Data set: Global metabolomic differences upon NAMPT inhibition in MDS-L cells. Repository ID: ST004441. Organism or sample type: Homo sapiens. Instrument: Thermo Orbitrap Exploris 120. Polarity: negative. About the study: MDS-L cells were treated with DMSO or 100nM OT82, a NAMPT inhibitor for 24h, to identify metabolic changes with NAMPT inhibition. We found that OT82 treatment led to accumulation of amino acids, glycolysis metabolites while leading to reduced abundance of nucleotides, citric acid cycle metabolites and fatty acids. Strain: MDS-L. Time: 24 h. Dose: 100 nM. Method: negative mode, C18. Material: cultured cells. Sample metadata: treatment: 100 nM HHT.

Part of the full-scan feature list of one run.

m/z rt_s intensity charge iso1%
533.406 164 1.9e6 - -
509.362 164 1.8e6 - -
253.217 164 8.9e5 1 19
536.381 164 6.3e5 - -
127.001 165 5.8e5 - -
159.939 168 6.3e5 - -
241.217 169 1.1e6 1 16
571.513 169 4.0e5 1 33
159.939 169 6.0e5 - -
80.917 171 7.2e5 - -
241.217 172 1.0e6 1 16
80.917 173 6.5e5 - -
118.933 173 6.4e5 - -
127.001 173 6.2e5 - -
65.015 174 1.3e6 1 5
123.902 174 4.9e5 - -
80.917 175 7.1e5 - -
534.409 176 6.5e5 - -
118.933 177 5.3e5 - -
173.046 178 6.5e5 - -
267.233 178 4.7e5 1 17
159.939 178 7.1e5 - -
80.917 180 6.7e5 - -
311.296 180 4.7e5 1 24
80.917 182 6.9e5 - -
173.046 182 6.1e5 - -
510.365 184 5.3e5 - -
173.046 184 6.5e5 - -
255.233 184 2.7e7 1 17
585.528 184 3.9e6 1 45
351.221 184 1.0e6 1 20
337.236 184 7.5e5 1 20
80.917 186 6.9e5 - -
281.249 186 3.3e6 1 19
611.544 186 5.5e5 1 37
118.933 188 5.2e5 - -
132.868 190 8.1e5 - -
123.902 190 4.3e5 - -
173.046 190 5.4e5 - -
159.939 193 7.7e5 - -
80.917 193 7.0e5 - -
173.046 194 5.9e5 - -
269.249 194 4.3e5 1 22
123.902 196 4.1e5 - -
417.322 197 4.2e5 1 23
269.249 199 6.0e5 1 18
80.917 201 7.5e5 - -
173.046 202 5.8e5 - -
78.919 203 7.5e5 - -
118.933 203 6.0e5 - -
123.902 208 4.2e5 - -
80.917 208 7.3e5 - -
295.264 209 4.4e5 1 20
173.046 210 6.5e5 - -
173.046 212 5.9e5 - -
161.914 213 8.1e5 - -
80.917 213 6.8e5 - -
99.926 216 4.6e5 - -
114.949 218 4.0e5 - -
159.939 218 1.4e6 - -
135.895 218 5.9e5 - -
283.264 219 1.6e7 1 20
158.939 219 1.1e7 - -
134.895 219 5.3e6 - -
136.892 219 1.7e6 - -
613.560 219 1.0e6 1 54
341.174 219 5.5e5 - -
99.926 219 5.4e5 - -
275.054 219 5.0e5 - -
379.252 219 7.5e5 1 21
217.854 219 1.1e6 - -
132.868 219 7.5e5 - -
80.917 220 6.8e5 - -
214.859 220 5.1e5 - -
132.868 221 7.0e5 - -
99.926 221 5.1e5 - -
216.854 221 4.7e6 - -
99.926 222 4.9e5 - -
123.902 222 4.9e5 - -
156.945 223 5.6e5 - -
132.868 223 8.5e5 - -
126.965 224 1.2e6 - -
365.218 224 5.9e5 1 24
221.121 224 5.8e5 1 10
116.928 224 1.2e8 - -
117.929 224 1.4e7 1 7
114.934 224 6.4e6 - -
118.927 224 3.7e6 - -
256.846 224 7.8e5 - -
87.009 225 6.9e5 - -
305.197 225 6.5e5 1 16
375.294 225 7.7e6 1 21
519.391 225 1.5e6 1 29
112.986 225 1.4e6 - -
239.078 225 1.0e6 1 8
351.203 225 8.0e5 1 15
173.046 225 6.9e5 - -
100.934 225 6.3e5 - -
863.565 225 5.7e5 1 41
159.066 225 5.5e5 1 15
